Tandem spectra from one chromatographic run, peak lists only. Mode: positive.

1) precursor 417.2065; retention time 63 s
<pre>
175.1175/1.00
173.0923/0.19
158.0918/0.14
130.0468/0.12
101.0720/0.10
178.0977/0.10
86.0955/0.10
159.0793/0.09
130.0933/0.09
122.0520/0.08
202.0876/0.08
169.1322/0.08
131.0561/0.08
176.1248/0.08
87.0980/0.08
138.9819/0.08
155.0819/0.07
129.0203/0.07
142.1298/0.07
188.1423/0.07
243.1215/0.07
187.1274/0.07
195.0765/0.07
116.0757/0.07
119.0925/0.07
217.0786/0.06
300.0931/0.06
265.1345/0.06
102.0520/0.06
203.0993/0.06
152.0623/0.06
233.0646/0.06
171.1238/0.06
339.0912/0.06
205.0309/0.06
128.0693/0.06
</pre>

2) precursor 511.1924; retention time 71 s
<pre>
175.1250/1.00
116.0621/0.11
175.0776/0.11
240.9850/0.07
126.0475/0.07
193.1153/0.07
176.1175/0.07
274.1219/0.07
265.0277/0.07
336.0380/0.07
110.0727/0.07
155.0647/0.07
221.1219/0.07
209.0749/0.07
298.0996/0.06
130.0863/0.06
282.1457/0.06
268.1772/0.06
266.1213/0.06
177.1195/0.06
184.8396/0.06
314.9220/0.06
176.0884/0.06
102.0662/0.05
362.0805/0.05
136.0914/0.05
156.0730/0.05
</pre>

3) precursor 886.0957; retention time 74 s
<pre>
265.0792/1.00
175.1207/0.27
644.0028/0.16
266.0838/0.12
149.0355/0.08
176.1240/0.08
643.9645/0.04
267.0785/0.03
253.0839/0.03
158.0953/0.03
191.0657/0.03
609.7169/0.03
645.0006/0.03
190.0596/0.03
215.1437/0.03
</pre>

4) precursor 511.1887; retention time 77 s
<pre>
175.1155/1.00
176.1215/0.19
158.0930/0.14
130.0965/0.11
116.0688/0.11
333.1131/0.09
270.1250/0.06
287.1377/0.06
495.4816/0.06
212.9876/0.05
341.1736/0.05
161.0927/0.05
302.0766/0.05
248.0855/0.05
114.0704/0.05
208.0850/0.05
147.1132/0.05
198.1078/0.05
286.1547/0.05
424.2193/0.05
147.0759/0.05
157.1091/0.05
</pre>

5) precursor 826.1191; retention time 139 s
<pre>
622.0314/1.00
188.0703/0.44
205.0967/0.23
623.0321/0.16
189.0737/0.07
146.0616/0.04
621.9428/0.03
624.0397/0.03
206.0988/0.02
</pre>

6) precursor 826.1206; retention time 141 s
<pre>
622.0314/1.00
188.0709/0.50
205.0963/0.19
623.0325/0.14
189.0736/0.06
146.0608/0.05
206.0980/0.03
</pre>

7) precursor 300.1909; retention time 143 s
<pre>
152.0568/1.00
135.0309/0.54
136.0622/0.32
153.0411/0.26
110.0353/0.12
134.0479/0.08
137.0674/0.05
119.0397/0.03
178.0858/0.03
82.0674/0.03
137.1156/0.03
116.0693/0.03
154.1054/0.03
91.0555/0.03
154.0463/0.03
187.1021/0.03
161.0581/0.02
170.0596/0.02
128.0439/0.02
150.0953/0.02
223.1006/0.02
142.0751/0.02
97.0304/0.02
170.0829/0.02
</pre>

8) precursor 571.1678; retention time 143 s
<pre>
152.0571/1.00
126.0648/0.27
136.0634/0.18
153.0629/0.16
213.1186/0.14
180.0909/0.14
214.1216/0.13
217.1179/0.12
188.0702/0.10
257.1232/0.09
146.0603/0.09
185.0924/0.09
213.0884/0.09
211.1194/0.08
225.0954/0.08
127.0696/0.08
341.1834/0.08
133.0551/0.08
143.0824/0.07
132.0678/0.07
326.1731/0.07
226.0932/0.07
86.0969/0.07
242.1072/0.07
282.1127/0.07
427.1921/0.07
138.0565/0.06
183.0662/0.06
296.0280/0.06
331.1372/0.06
344.1638/0.06
529.1672/0.06
297.1409/0.06
380.2256/0.06
185.0517/0.06
183.1127/0.06
</pre>

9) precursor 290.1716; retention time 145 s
<pre>
136.0618/1.00
152.0573/0.99
153.0428/0.56
135.0294/0.51
137.0641/0.27
119.0324/0.10
107.0365/0.10
86.0964/0.10
134.0483/0.09
130.0617/0.08
98.0624/0.08
137.0439/0.08
110.0419/0.06
144.0852/0.06
110.0711/0.05
159.0461/0.05
230.1317/0.05
136.0081/0.05
150.0658/0.05
114.0751/0.04
</pre>

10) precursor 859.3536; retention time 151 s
<pre>
204.0871/1.00
163.0613/0.56
704.3470/0.47
173.0897/0.20
366.1444/0.20
528.1924/0.20
705.3395/0.16
205.0861/0.16
325.1093/0.13
572.1481/0.12
237.1291/0.09
145.0527/0.09
852.2862/0.08
535.2450/0.08
152.0541/0.08
329.1820/0.08
454.2216/0.07
274.1376/0.07
520.2554/0.07
168.0632/0.06
431.2166/0.06
690.2312/0.06
274.0983/0.06
501.2727/0.05
401.1754/0.05
529.1833/0.05
532.2698/0.05
706.3581/0.05
186.0808/0.05
455.7297/0.05
127.0409/0.05
854.2310/0.05
367.1509/0.05
859.3556/0.04
366.0757/0.04
779.3315/0.04
</pre>

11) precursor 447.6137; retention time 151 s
<pre>
136.0626/1.00
152.0570/0.73
216.0876/0.33
201.1253/0.12
143.1185/0.11
227.0951/0.10
332.0706/0.09
173.1294/0.09
229.1165/0.08
258.1072/0.08
199.0910/0.08
137.0636/0.07
171.1125/0.07
183.1100/0.06
231.0893/0.06
153.0561/0.06
187.0721/0.06
200.0976/0.05
141.0614/0.05
161.0592/0.05
215.1411/0.05
228.1333/0.04
230.1088/0.04
159.0753/0.04
226.1183/0.04
126.0666/0.04
86.0980/0.04
186.0868/0.04
110.0361/0.04
187.1088/0.04
445.1780/0.04
316.1563/0.04
102.0560/0.04
169.0579/0.03
246.1404/0.03
245.0979/0.03
</pre>

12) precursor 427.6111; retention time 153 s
<pre>
136.0624/1.00
112.0516/0.23
144.0653/0.17
216.0868/0.11
216.0503/0.07
152.0545/0.07
246.0417/0.05
172.0445/0.04
155.0901/0.04
383.1754/0.04
137.0634/0.04
244.1212/0.04
81.0339/0.04
425.1898/0.04
245.0803/0.04
213.0561/0.04
97.0311/0.04
183.1106/0.04
192.0752/0.04
130.0515/0.04
223.1084/0.04
251.0976/0.04
169.0993/0.04
135.9973/0.03
201.1243/0.03
231.1054/0.03
252.1004/0.03
186.0555/0.03
134.0244/0.03
161.0596/0.03
200.0498/0.03
290.0502/0.03
265.0948/0.03
276.0727/0.03
412.2130/0.03
120.0905/0.03
</pre>

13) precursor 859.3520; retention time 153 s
<pre>
204.0858/1.00
704.3489/0.48
163.0580/0.31
366.1388/0.25
173.0910/0.20
705.3386/0.16
152.0545/0.14
145.0491/0.13
325.1093/0.12
205.0880/0.12
528.1931/0.11
168.0618/0.11
126.0534/0.11
136.0589/0.10
112.0520/0.09
501.2578/0.08
332.0763/0.07
706.3334/0.07
367.1390/0.07
431.1989/0.07
274.1441/0.07
529.2629/0.06
186.0742/0.06
329.1713/0.06
690.2347/0.06
535.2405/0.05
645.2372/0.05
532.2612/0.05
520.2591/0.05
852.3058/0.05
308.0598/0.04
622.0242/0.04
750.1456/0.04
572.1572/0.04
511.2021/0.04
257.1370/0.04
</pre>

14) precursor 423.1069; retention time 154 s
<pre>
112.0508/1.00
136.0626/0.96
223.1045/0.16
120.0846/0.13
203.1019/0.13
173.0908/0.13
152.0559/0.12
143.1171/0.12
137.0683/0.12
147.0780/0.11
161.0588/0.10
310.1421/0.09
212.0953/0.09
323.1208/0.09
167.0714/0.08
81.0214/0.08
249.1640/0.08
126.0665/0.07
249.1228/0.07
130.0505/0.07
133.0647/0.07
288.1338/0.07
147.1096/0.07
185.1143/0.06
207.1167/0.06
147.0410/0.05
290.1068/0.05
101.0752/0.05
115.0502/0.05
105.0627/0.05
192.1052/0.05
157.0626/0.05
216.0850/0.05
184.0657/0.05
159.0728/0.05
165.1074/0.05
</pre>

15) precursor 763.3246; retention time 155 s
<pre>
204.0853/1.00
136.0615/0.55
163.0615/0.51
704.3497/0.46
622.0328/0.45
168.0631/0.33
173.0905/0.32
366.1365/0.18
705.3643/0.18
145.0484/0.18
205.0925/0.17
532.2635/0.17
431.2034/0.16
152.0589/0.15
761.3377/0.14
112.0482/0.14
332.1433/0.13
760.3346/0.13
186.0833/0.12
232.0797/0.12
127.0373/0.12
332.0685/0.12
146.1195/0.11
274.1401/0.10
759.3513/0.10
736.3132/0.09
308.0527/0.09
259.0712/0.09
329.1753/0.08
217.1231/0.08
295.1075/0.08
330.2034/0.08
418.2213/0.08
621.1107/0.08
290.1331/0.07
575.2404/0.07
</pre>

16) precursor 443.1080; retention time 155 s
<pre>
152.0565/1.00
136.0625/0.93
227.1006/0.12
216.0884/0.11
215.1339/0.08
127.0513/0.07
245.1142/0.06
137.0666/0.06
200.1049/0.06
101.0736/0.06
187.1418/0.05
197.1307/0.05
260.1589/0.05
213.0904/0.05
316.1506/0.05
135.0342/0.05
226.1159/0.04
153.0408/0.04
232.0841/0.04
201.1208/0.04
161.0576/0.04
212.0982/0.04
200.1377/0.04
217.1247/0.04
199.1165/0.04
203.1010/0.04
155.0829/0.04
189.1228/0.03
229.1543/0.03
242.1508/0.03
229.1199/0.03
230.1171/0.03
231.0953/0.03
243.1043/0.03
184.0700/0.03
201.0811/0.03
</pre>

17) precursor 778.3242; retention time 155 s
<pre>
204.0842/1.00
173.0897/0.49
163.0593/0.44
704.3466/0.35
366.1386/0.28
186.0726/0.16
501.2683/0.16
152.0554/0.16
274.1381/0.13
205.0902/0.10
705.3918/0.10
112.0481/0.10
502.2618/0.10
136.0622/0.09
532.2630/0.09
431.2283/0.09
168.0656/0.08
361.2090/0.08
533.2582/0.08
528.1835/0.08
705.3414/0.08
344.1841/0.08
332.0641/0.08
365.1481/0.07
85.0326/0.07
138.0475/0.07
492.2165/0.06
634.3132/0.06
84.0458/0.06
503.2754/0.06
418.1788/0.06
776.3523/0.06
153.0674/0.06
352.0966/0.06
586.2845/0.06
180.1052/0.06
</pre>

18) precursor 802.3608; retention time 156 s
<pre>
454.2295/1.00
802.3617/0.96
326.1712/0.64
459.1873/0.50
477.1989/0.46
669.3118/0.45
242.1467/0.44
568.2676/0.37
344.1566/0.31
213.0844/0.31
216.0903/0.29
327.1267/0.26
235.0889/0.25
243.1048/0.24
332.0795/0.23
523.2587/0.23
343.1944/0.23
217.0770/0.22
339.2018/0.22
86.0982/0.21
785.3292/0.20
442.1657/0.20
112.0530/0.20
349.1420/0.20
183.1492/0.18
332.1074/0.18
460.1728/0.17
152.0563/0.16
308.1624/0.16
101.0746/0.16
327.1783/0.15
356.1885/0.14
431.2167/0.14
443.1438/0.13
196.0613/0.13
492.0714/0.12
</pre>

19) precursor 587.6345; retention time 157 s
<pre>
246.0427/1.00
136.0606/0.87
152.0573/0.61
216.0869/0.54
112.0510/0.40
585.2911/0.37
155.0824/0.32
252.1342/0.28
332.0750/0.26
323.2054/0.23
351.2022/0.22
247.0492/0.21
192.0723/0.19
327.1310/0.18
161.0602/0.17
187.1060/0.15
227.1008/0.14
438.2359/0.12
401.1671/0.11
440.2069/0.11
443.2192/0.10
127.0830/0.10
213.1212/0.10
185.0901/0.09
199.0622/0.09
232.0815/0.09
314.1844/0.09
483.0585/0.08
163.0635/0.08
201.1206/0.08
215.1384/0.08
156.0802/0.08
195.0789/0.08
283.1387/0.08
442.2417/0.08
330.1215/0.07
</pre>

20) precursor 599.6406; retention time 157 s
<pre>
136.0626/1.00
152.0570/0.47
216.0869/0.28
332.0782/0.14
137.0661/0.10
232.0821/0.08
401.2091/0.05
187.0762/0.04
492.0732/0.04
153.0615/0.04
296.1105/0.04
244.1276/0.03
161.0619/0.03
244.0912/0.03
203.1072/0.03
333.0796/0.03
318.1390/0.03
344.1744/0.03
226.1175/0.03
255.1199/0.03
554.2636/0.03
493.0802/0.03
138.0604/0.03
217.0864/0.03
272.0962/0.03
483.0553/0.02
467.2677/0.02
510.0659/0.02
371.1331/0.02
245.0289/0.02
358.1769/0.02
186.0860/0.02
334.1152/0.02
375.1682/0.02
572.0645/0.02
229.1544/0.02
</pre>

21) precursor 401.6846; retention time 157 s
<pre>
136.0625/1.00
152.0563/0.86
185.0892/0.50
213.0871/0.48
183.1506/0.42
86.0983/0.35
173.0937/0.35
157.1325/0.34
134.0453/0.32
215.1388/0.30
143.1190/0.26
308.1550/0.25
217.0847/0.23
216.0905/0.23
201.0869/0.22
127.0514/0.21
187.0681/0.21
187.1062/0.20
203.0998/0.18
171.0780/0.18
185.1248/0.17
185.1674/0.17
141.0661/0.17
196.0541/0.16
156.0766/0.16
125.0716/0.16
200.1049/0.15
84.0465/0.15
168.1057/0.14
229.1209/0.13
143.0984/0.13
169.0628/0.13
192.0748/0.12
199.0689/0.12
167.0855/0.12
288.1169/0.12
</pre>

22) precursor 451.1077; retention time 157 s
<pre>
152.0563/1.00
136.0661/0.11
153.0625/0.10
213.1292/0.08
201.1226/0.07
120.0872/0.06
102.0549/0.06
173.0573/0.05
165.1024/0.05
239.1063/0.05
201.0844/0.04
161.0612/0.04
104.0546/0.04
197.0383/0.04
233.0968/0.04
254.1498/0.04
154.0548/0.03
213.1072/0.03
327.1957/0.03
263.0812/0.03
174.0406/0.03
112.0484/0.03
232.0914/0.03
187.1107/0.03
216.0717/0.03
232.0348/0.03
248.0890/0.03
276.1331/0.03
315.1730/0.03
81.0367/0.03
217.1080/0.03
231.1809/0.03
132.1018/0.03
173.0993/0.03
175.1169/0.03
153.0354/0.03
</pre>

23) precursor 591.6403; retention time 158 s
<pre>
136.0645/1.00
216.0904/0.30
246.0475/0.24
215.1466/0.14
332.0810/0.12
247.0486/0.08
493.0887/0.07
345.2195/0.06
242.1151/0.06
492.0868/0.06
152.0611/0.06
217.0921/0.06
456.2554/0.06
355.2130/0.06
474.2617/0.05
343.1159/0.05
373.2220/0.05
137.0677/0.05
185.0939/0.05
412.0574/0.05
214.1196/0.05
134.0354/0.04
330.1546/0.04
394.0979/0.04
213.1276/0.04
512.2293/0.04
340.1652/0.04
327.2181/0.04
314.0856/0.04
201.0891/0.04
329.1669/0.04
229.1202/0.03
260.1282/0.03
429.2284/0.03
588.2614/0.03
188.1067/0.03
</pre>

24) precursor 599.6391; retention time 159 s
<pre>
136.0634/1.00
152.0578/0.92
216.0901/0.47
161.0627/0.18
217.0879/0.16
232.0919/0.12
332.0800/0.11
137.0662/0.10
153.0606/0.10
357.1774/0.10
187.1066/0.09
112.0522/0.09
116.0779/0.08
205.0966/0.08
197.1273/0.08
300.1266/0.08
162.0670/0.08
202.0732/0.08
244.1263/0.07
153.0451/0.07
492.0714/0.07
231.1346/0.07
175.1091/0.07
486.2587/0.07
413.2242/0.07
429.2006/0.06
200.1055/0.06
245.0637/0.06
347.1991/0.06
467.2059/0.06
113.0739/0.06
157.0816/0.06
308.1775/0.06
359.1746/0.06
360.1805/0.06
371.1945/0.06
</pre>

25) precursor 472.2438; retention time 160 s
<pre>
345.1289/1.00
327.1194/0.43
302.1249/0.20
155.0791/0.20
284.1137/0.18
132.0444/0.15
259.1196/0.15
102.0551/0.11
213.0833/0.10
346.1267/0.10
134.0602/0.09
229.1231/0.08
127.0861/0.08
183.1119/0.08
186.0871/0.07
328.1201/0.07
86.0997/0.07
173.0911/0.06
201.1213/0.06
242.0946/0.06
199.1069/0.05
227.0973/0.05
171.1122/0.05
151.0587/0.05
159.0782/0.05
116.0723/0.05
185.0862/0.05
215.1393/0.05
196.0598/0.05
187.0857/0.04
184.1465/0.04
167.0808/0.04
257.1039/0.04
201.0824/0.04
84.0458/0.04
228.1278/0.04
</pre>

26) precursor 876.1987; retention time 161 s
<pre>
152.0574/1.00
161.0595/0.21
305.0575/0.17
207.0751/0.15
136.0623/0.10
232.0775/0.10
153.0574/0.09
225.0801/0.08
112.0495/0.06
166.0809/0.06
253.1124/0.05
316.1403/0.05
323.0654/0.05
201.0848/0.05
366.1313/0.04
627.1222/0.04
81.0353/0.04
132.1025/0.04
192.0748/0.04
622.0112/0.04
276.9809/0.04
230.1057/0.03
216.0907/0.03
357.2132/0.03
522.1659/0.03
82.0412/0.03
523.2003/0.03
619.2580/0.03
200.0359/0.03
484.2404/0.03
154.0686/0.03
245.1233/0.03
316.2054/0.03
119.0415/0.03
147.0732/0.03
688.3253/0.03
</pre>

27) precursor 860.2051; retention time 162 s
<pre>
136.0633/1.00
305.0543/0.18
204.0898/0.11
137.0588/0.10
161.0606/0.07
860.2170/0.07
332.0803/0.07
217.0853/0.06
237.1208/0.05
207.0781/0.05
345.0586/0.04
403.0345/0.04
216.0811/0.04
404.0372/0.04
538.1304/0.04
192.0811/0.04
529.1504/0.03
166.0895/0.03
395.1866/0.03
112.0565/0.03
527.1988/0.03
532.2623/0.03
251.0312/0.03
127.0486/0.03
290.0552/0.03
609.1459/0.03
636.1228/0.03
274.1336/0.03
459.2167/0.03
476.2949/0.03
81.0355/0.03
310.1936/0.03
367.1575/0.03
620.2625/0.03
647.2786/0.03
516.2450/0.03
</pre>

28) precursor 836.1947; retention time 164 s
<pre>
112.0512/1.00
161.0596/0.35
305.0514/0.29
207.0769/0.15
225.0868/0.12
192.0800/0.10
162.0567/0.09
113.0517/0.09
501.0733/0.09
216.0853/0.09
295.1238/0.08
234.0966/0.08
514.1589/0.08
138.0563/0.08
406.1103/0.07
95.0276/0.07
403.0254/0.07
204.0885/0.07
215.1244/0.07
201.1174/0.06
761.9271/0.06
81.0369/0.06
232.0929/0.06
288.1577/0.06
343.2211/0.05
208.0826/0.05
292.1004/0.05
213.1337/0.05
273.0223/0.05
519.2432/0.05
609.1417/0.05
315.1332/0.05
317.1288/0.05
376.1777/0.05
397.2165/0.05
205.1127/0.05
</pre>

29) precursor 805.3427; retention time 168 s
<pre>
805.3375/1.00
129.1019/0.41
244.1290/0.38
373.1723/0.22
433.1802/0.21
226.1206/0.13
355.1616/0.12
204.0928/0.12
136.0601/0.11
227.1158/0.11
344.1241/0.10
231.0959/0.09
435.1764/0.08
313.1452/0.08
304.1417/0.08
302.1277/0.07
189.0738/0.07
561.2715/0.07
803.3493/0.07
640.2880/0.07
226.0793/0.06
345.1429/0.06
187.1082/0.06
461.2205/0.06
216.0890/0.06
341.1565/0.06
261.1503/0.06
295.1445/0.06
470.2195/0.06
218.0735/0.05
116.0290/0.05
366.1558/0.05
214.0717/0.05
417.1668/0.05
213.0870/0.05
716.2850/0.05
</pre>

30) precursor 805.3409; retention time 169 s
<pre>
805.3417/1.00
226.1192/0.50
129.1052/0.47
433.1753/0.37
244.1295/0.32
355.1580/0.21
213.0825/0.19
173.0939/0.15
585.2678/0.13
243.1288/0.12
345.1492/0.12
385.1472/0.12
186.0798/0.11
204.0939/0.10
245.1382/0.10
127.0483/0.09
561.2655/0.09
258.1059/0.09
362.1375/0.08
168.0653/0.08
301.1166/0.08
373.1697/0.08
716.2736/0.08
310.1819/0.08
446.2260/0.08
483.1563/0.08
152.0508/0.07
242.1586/0.07
271.1412/0.07
73.8880/0.07
196.9946/0.07
221.0879/0.07
802.4397/0.07
295.1491/0.07
348.0711/0.07
155.0595/0.07
</pre>

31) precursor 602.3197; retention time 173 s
<pre>
315.1324/1.00
244.0947/0.72
214.1201/0.59
187.0735/0.42
343.1545/0.37
258.1088/0.31
185.1278/0.28
201.0850/0.27
369.1774/0.27
386.2010/0.27
155.0817/0.24
428.2161/0.24
157.0973/0.23
315.1659/0.23
228.1333/0.19
229.1173/0.19
400.2160/0.17
414.2026/0.17
136.0615/0.17
227.1368/0.17
152.0566/0.16
216.0957/0.16
316.1317/0.15
482.2606/0.14
241.0768/0.13
298.1385/0.13
282.1093/0.13
102.0586/0.13
86.0997/0.12
312.1556/0.12
147.0715/0.12
175.1220/0.11
411.2272/0.11
129.1036/0.11
215.1252/0.11
344.1695/0.11
</pre>

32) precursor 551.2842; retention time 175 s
<pre>
120.0827/1.00
204.1364/0.99
291.1696/0.90
551.2878/0.50
129.1059/0.40
147.1131/0.37
261.1275/0.37
186.1254/0.31
130.0857/0.29
438.2386/0.26
330.1547/0.19
121.0852/0.18
217.0909/0.17
292.1711/0.16
175.1195/0.15
274.1278/0.15
207.1112/0.15
84.0832/0.14
205.1393/0.13
262.1327/0.13
187.1066/0.09
213.0846/0.09
78.0296/0.08
404.1936/0.08
439.2342/0.08
201.1223/0.08
229.1192/0.07
229.0961/0.07
86.0948/0.06
81.0341/0.06
130.0619/0.06
421.2175/0.06
199.0659/0.06
226.0763/0.06
295.1001/0.06
245.0981/0.06
</pre>

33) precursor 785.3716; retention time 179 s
<pre>
355.1976/1.00
342.1326/0.68
413.1669/0.65
240.1346/0.59
431.1769/0.50
175.1198/0.40
360.1432/0.30
187.1127/0.22
169.1000/0.20
356.1999/0.19
414.1735/0.19
432.1800/0.17
332.1408/0.17
599.2787/0.16
311.1701/0.15
204.0874/0.11
247.1101/0.11
136.0700/0.10
169.0819/0.10
581.2723/0.10
341.1896/0.09
412.2240/0.09
528.2383/0.09
361.1488/0.09
670.2906/0.09
241.1511/0.08
395.1588/0.08
212.1481/0.08
245.1195/0.08
510.2272/0.08
176.1185/0.08
177.0579/0.07
401.2027/0.07
84.0454/0.07
199.1086/0.07
258.1451/0.07
</pre>

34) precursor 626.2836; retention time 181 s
<pre>
623.0320/1.00
175.1173/0.37
624.0432/0.35
540.0020/0.19
394.9716/0.15
199.1119/0.15
622.9555/0.14
213.1257/0.14
622.0406/0.11
541.0190/0.11
217.0828/0.10
478.9980/0.10
211.0986/0.10
370.1388/0.09
527.2716/0.09
307.0795/0.09
95.0518/0.09
282.0649/0.09
120.0825/0.08
157.1109/0.08
203.1077/0.08
226.1190/0.08
227.1779/0.08
344.1907/0.08
247.1027/0.07
373.9514/0.07
297.1544/0.07
331.1703/0.07
226.0079/0.07
357.1390/0.07
243.1120/0.07
339.1728/0.07
274.0971/0.07
380.2685/0.07
415.2001/0.07
177.0571/0.07
</pre>

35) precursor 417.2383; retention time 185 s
<pre>
175.1229/1.00
231.0602/0.22
116.0728/0.20
158.0903/0.16
203.0646/0.16
176.1209/0.16
130.0548/0.13
141.0660/0.13
185.0511/0.12
157.1326/0.12
158.0479/0.11
185.1336/0.09
127.0881/0.09
157.0973/0.09
167.0777/0.09
273.0662/0.09
195.1114/0.09
185.0882/0.08
263.0564/0.08
334.1239/0.08
156.0712/0.08
200.0453/0.08
118.0904/0.08
173.1350/0.08
307.0887/0.08
91.0514/0.08
306.0865/0.08
201.1213/0.07
226.1326/0.07
117.0766/0.07
231.1145/0.07
242.1108/0.07
155.0883/0.07
272.1660/0.06
130.1025/0.06
143.0237/0.06
</pre>

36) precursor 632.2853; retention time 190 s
<pre>
172.0585/1.00
301.1075/0.68
102.0568/0.56
259.0961/0.55
241.0847/0.48
175.1202/0.46
187.1073/0.30
144.0698/0.30
260.0961/0.26
203.1404/0.21
215.1383/0.20
213.0841/0.19
266.1524/0.18
155.0809/0.15
217.0847/0.14
430.1555/0.14
215.1154/0.14
229.1556/0.14
110.0736/0.14
185.1675/0.14
187.0723/0.13
157.0961/0.13
240.1029/0.13
130.0524/0.13
229.1227/0.12
203.1000/0.12
185.0824/0.12
187.1419/0.12
302.1026/0.12
86.0963/0.12
322.1583/0.12
127.0898/0.12
356.1699/0.12
226.1207/0.12
258.1144/0.11
431.1475/0.11
</pre>

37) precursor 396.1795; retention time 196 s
<pre>
120.0826/1.00
136.0751/0.18
130.0543/0.15
156.0764/0.15
249.1198/0.11
231.0986/0.10
186.0861/0.09
84.0491/0.09
213.0864/0.08
110.0727/0.08
116.0733/0.08
140.0732/0.08
143.1218/0.08
157.0982/0.07
201.1318/0.07
201.1075/0.07
86.1013/0.07
169.0968/0.06
171.0560/0.06
177.1058/0.06
271.1487/0.06
147.0634/0.06
249.0784/0.06
167.0511/0.06
265.0807/0.06
183.0858/0.05
237.0821/0.05
204.1030/0.05
176.1244/0.05
200.0925/0.05
146.0606/0.05
195.1170/0.05
187.0914/0.05
221.1033/0.05
174.0592/0.05
131.0496/0.05
</pre>

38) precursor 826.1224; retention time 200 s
<pre>
622.0291/1.00
188.0708/0.59
205.0973/0.21
623.0329/0.11
204.1357/0.05
357.1757/0.04
159.0927/0.04
328.1202/0.03
189.0710/0.03
206.1085/0.03
205.0593/0.03
309.0926/0.02
197.1284/0.02
258.1160/0.02
156.0766/0.02
186.1278/0.02
</pre>

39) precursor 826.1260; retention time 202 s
<pre>
622.0362/1.00
188.0718/0.45
205.0968/0.22
623.0391/0.14
146.0615/0.07
189.0744/0.06
204.1366/0.05
624.0505/0.03
206.1014/0.03
</pre>

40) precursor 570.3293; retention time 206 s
<pre>
215.1388/1.00
257.1261/0.24
186.0854/0.24
188.0712/0.15
229.1350/0.14
285.1629/0.12
228.1388/0.11
157.0998/0.11
216.1423/0.10
328.2051/0.09
311.1790/0.09
183.1145/0.09
356.2036/0.07
254.1472/0.07
169.1324/0.07
570.3354/0.06
155.0781/0.06
213.1232/0.06
185.0968/0.06
197.1316/0.05
329.1998/0.05
258.1311/0.05
174.1205/0.04
199.1061/0.04
313.1364/0.04
328.1664/0.04
168.0736/0.04
244.1341/0.04
155.1247/0.04
187.0897/0.04
240.1342/0.04
312.1621/0.04
129.1022/0.04
146.0883/0.04
169.0982/0.03
217.1280/0.03
</pre>

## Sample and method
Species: Mus musculus
Instrument: maXis
Study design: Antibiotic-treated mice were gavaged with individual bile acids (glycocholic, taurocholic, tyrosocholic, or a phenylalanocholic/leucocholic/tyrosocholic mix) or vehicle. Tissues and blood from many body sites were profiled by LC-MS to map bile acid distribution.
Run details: method: C18 reverse phase, ESI positive, maXis Impact HD; extract: methanol-water (7:3); background: antibiotic treated (ampicillin, vancomycin, neomycin, metronidazole); treatment: gavage of Taurocholic acid; material: ileum; health: healthy
Study: Antibiotic Mice All Tissue
Tags: Antibiotics, Bile Acids, Mice tissue
Accession: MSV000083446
